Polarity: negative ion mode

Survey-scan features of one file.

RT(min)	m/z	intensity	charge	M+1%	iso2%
16.81	184.866	2.0e1	-	-	-
16.81	479.344	1.3e1	-	-	-
16.81	132.898	1.3e1	-	-	-
16.81	671.514	1.2e1	-	-	-
16.83	685.474	1.2e1	-	-	-
16.83	223.024	7.1e0	-	-	-
16.84	805.607	2.3e1	-	-	-
16.84	695.522	2.0e1	-	-	-
16.84	222.837	1.1e1	-	-	-
16.84	707.459	1.0e1	-	-	-
16.85	902.653	1.7e1	-	-	-
16.85	714.495	1.0e1	-	-	-
16.85	692.511	8.1e0	-	-	-
16.85	137.887	8.1e0	-	-	-
16.86	433.334	7.1e0	-	-	-
16.86	735.489	6.1e0	-	-	-
16.87	926.203	1.9e1	-	-	-
16.88	573.411	1.7e1	-	-	-
16.88	114.936	1.4e1	-	-	-
16.89	325.181	3.0e1	-	-	-
16.89	263.161	2.8e1	-	-	-
16.89	384.187	3.7e0	-	-	-
16.90	698.485	2.1e1	-	-	-
16.90	293.171	2.1e1	-	-	-
16.90	178.843	1.6e1	-	-	-
16.91	585.334	7.1e0	-	-	-
16.92	670.488	1.3e1	-	-	-
16.92	692.541	1.2e1	-	-	-
16.93	102.930	1.2e1	-	-	-
16.93	265.154	1.0e1	-	-	-
16.94	723.562	9.1e0	-	-	-
16.95	691.520	2.8e1	-	-	-
16.95	713.496	2.1e1	-	-	-
16.95	763.543	1.7e1	-	-	-
16.95	132.990	7.1e0	-	-	-
16.97	727.474	7.1e0	-	-	-
16.98	160.913	9.1e0	-	-	-
16.99	468.297	6.1e0	-	-	-
17.00	925.217	3.4e1	-	-	-
17.00	184.861	3.2e1	-	-	-
17.00	645.545	9.1e0	-	-	-
17.00	760.585	5.1e0	-	-	-
17.01	685.485	1.2e1	-	-	-
17.02	713.175	3.0e1	-	-	-
17.02	245.147	9.1e0	-	-	-
17.03	132.866	1.9e1	-	-	-
17.03	600.375	1.1e1	-	-	-
17.04	926.215	2.8e1	-	-	-
17.04	901.656	2.2e1	-	-	-
17.04	132.922	1.5e1	-	-	-
17.04	178.829	1.1e1	-	-	-
17.04	199.796	9.8e0	-	-	-
17.05	541.417	2.7e1	-	-	-
17.05	160.844	2.2e1	-	-	-
17.05	162.839	1.8e1	-	-	-
17.05	120.894	1.3e1	-	-	-
17.05	169.877	6.1e0	-	-	-
17.05	751.445	5.1e0	-	-	-
17.06	118.899	3.0e1	-	-	-
17.06	150.888	1.4e1	-	-	-
17.06	507.350	9.1e0	-	-	-
17.06	1120.829	9.1e0	-	-	-
17.06	485.276	3.4e1	-	-	-
17.06	701.507	1.2e1	-	-	-
17.06	637.121	1.2e1	-	-	-
17.06	483.307	7.1e0	-	-	-
17.07	542.426	1.6e1	-	-	-
17.07	714.179	1.6e1	-	-	-
17.08	137.893	1.3e1	-	-	-
17.08	145.920	1.3e1	-	-	-
17.09	263.160	2.6e1	-	-	-
17.09	197.855	1.3e1	-	-	-
17.09	625.430	1.1e1	-	-	-
17.10	667.495	2.2e1	-	-	-
17.10	715.160	9.9e0	-	-	-
17.12	760.610	7.1e0	-	-	-
17.12	653.480	1.9e1	-	-	-
17.12	694.518	7.1e0	-	-	-
17.12	889.608	6.7e0	-	-	-
17.14	751.559	1.8e1	-	-	-
17.14	118.932	1.4e1	-	-	-
17.14	627.442	1.3e1	-	-	-
17.14	639.470	6.1e0	-	-	-
17.15	805.598	3.0e1	1	60	-
17.15	682.505	1.2e1	-	-	-
17.15	586.392	1.1e1	-	-	-
17.16	236.816	2.9e1	-	-	-
17.17	649.242	2.1e1	-	-	-
17.17	198.857	1.8e1	-	-	-
17.17	433.324	7.1e0	-	-	-
17.17	184.864	2.5e1	-	-	-
17.17	571.375	2.1e1	-	-	-
17.17	657.391	9.1e0	-	-	-
17.18	325.185	2.5e1	-	-	-
17.18	236.811	2.3e1	-	-	-
17.18	683.463	2.0e1	-	-	-
17.18	407.268	1.9e1	-	-	-
17.18	692.531	1.1e1	-	-	-
17.18	265.146	1.1e1	-	-	-
17.18	790.195	6.2e0	-	-	-
17.18	714.498	6.1e0	-	-	-
17.20	198.862	1.6e1	-	-	-
17.21	698.485	1.6e1	-	-	-
17.21	493.368	8.1e0	-	-	-
17.21	811.179	5.1e0	-	-	-
17.22	150.892	1.6e1	-	-	-
17.22	486.278	1.6e1	-	-	-
17.22	114.929	1.2e1	-	-	-
17.23	125.927	1.5e1	-	-	-
17.24	1001.233	1.7e1	-	-	-
17.25	264.156	1.2e1	-	-	-
17.25	162.835	7.7e0	-	-	-
17.26	201.851	3.2e1	-	-	-
17.26	695.537	2.3e1	-	-	-
17.26	197.856	1.8e1	-	-	-
17.26	178.840	1.6e1	-	-	-
17.27	102.933	1.7e1	-	-	-
17.28	700.486	2.9e1	-	-	-
17.28	683.483	2.7e1	-	-	-
17.28	293.181	1.6e1	-	-	-
17.28	917.670	1.5e1	-	-	-
17.28	293.170	1.5e1	-	-	-
17.28	901.686	1.1e1	-	-	-
17.28	237.809	1.0e1	-	-	-
17.28	718.910	9.1e0	-	-	-
17.29	713.167	2.9e1	-	-	-
17.29	467.330	2.6e1	-	-	-
17.29	1179.824	1.3e1	-	-	-
17.30	184.860	2.3e1	-	-	-
17.30	713.490	1.0e1	-	-	-
17.31	668.501	1.2e1	-	-	-
17.31	643.401	3.8e0	-	-	-
17.32	433.318	6.1e0	-	-	-
17.33	572.418	2.3e1	-	-	-
17.33	120.896	1.9e1	-	-	-
17.33	132.992	1.0e1	-	-	-
17.33	847.585	9.1e0	-	-	-
17.33	741.470	9.0e0	-	-	-
17.34	132.901	1.9e1	-	-	-
17.34	485.277	3.3e1	-	-	-
17.34	926.225	2.0e1	-	-	-
17.34	486.269	1.2e1	-	-	-
17.34	1119.828	1.1e1	-	-	-
17.35	691.515	2.7e1	-	-	-
17.35	263.160	2.6e1	-	-	-
17.35	805.614	2.5e1	-	-	-
17.35	695.545	1.9e1	-	-	-
17.35	137.891	1.8e1	-	-	-
17.35	759.623	5.1e0	-	-	-
17.36	653.476	1.8e1	-	-	-
17.37	197.810	1.8e1	-	-	-
17.37	235.813	1.7e1	-	-	-
17.37	198.862	1.1e1	-	-	-
17.37	180.835	8.1e0	-	-	-
17.38	646.513	4.1e0	-	-	-
17.39	263.163	2.6e1	-	-	-
17.39	220.820	2.2e1	-	-	-
17.39	691.528	2.0e1	-	-	-
17.39	114.928	9.1e0	-	-	-
17.39	425.103	7.1e0	-	-	-
17.40	178.840	1.4e1	-	-	-
17.40	197.854	1.1e1	-	-	-
17.40	1001.258	9.1e0	-	-	-
17.41	118.899	2.8e1	-	-	-
17.41	102.931	1.7e1	-	-	-
17.41	132.990	9.3e0	-	-	-
17.42	312.830	1.5e1	-	-	-
17.42	486.279	1.3e1	-	-	-
17.42	708.466	5.1e0	-	-	-
17.44	220.817	1.7e1	-	-	-
17.44	469.328	1.2e1	-	-	-
17.44	160.837	1.1e1	-	-	-
17.44	763.508	1.1e1	-	-	-
17.44	753.547	6.1e0	-	-	-
17.45	201.854	3.4e1	-	-	-
17.45	493.370	1.1e1	-	-	-
17.45	731.483	1.1e1	-	-	-
17.45	902.688	7.3e0	-	-	-
17.46	185.859	5.1e0	-	-	-
17.47	118.897	2.7e1	-	-	-
17.47	325.182	2.7e1	-	-	-
17.47	573.166	1.2e1	-	-	-
17.48	437.329	1.7e1	-	-	-
17.48	917.653	1.7e1	-	-	-
17.49	915.651	2.4e1	-	-	-
17.49	670.502	1.9e1	-	-	-
17.49	198.859	1.4e1	-	-	-
17.49	368.969	1.1e1	-	-	-
17.49	395.265	9.1e0	-	-	-
17.49	168.992	8.1e0	-	-	-
17.51	482.339	1.7e1	-	-	-
17.51	114.929	1.3e1	-	-	-
17.51	886.670	1.3e1	-	-	-
17.51	654.507	1.3e1	-	-	-
17.51	736.487	6.4e0	-	-	-
17.53	263.153	2.9e1	-	-	-
17.53	219.872	5.5e0	-	-	-
17.54	713.175	2.5e1	-	-	-
17.54	738.564	7.1e0	-	-	-
17.55	700.500	1.6e1	-	-	-
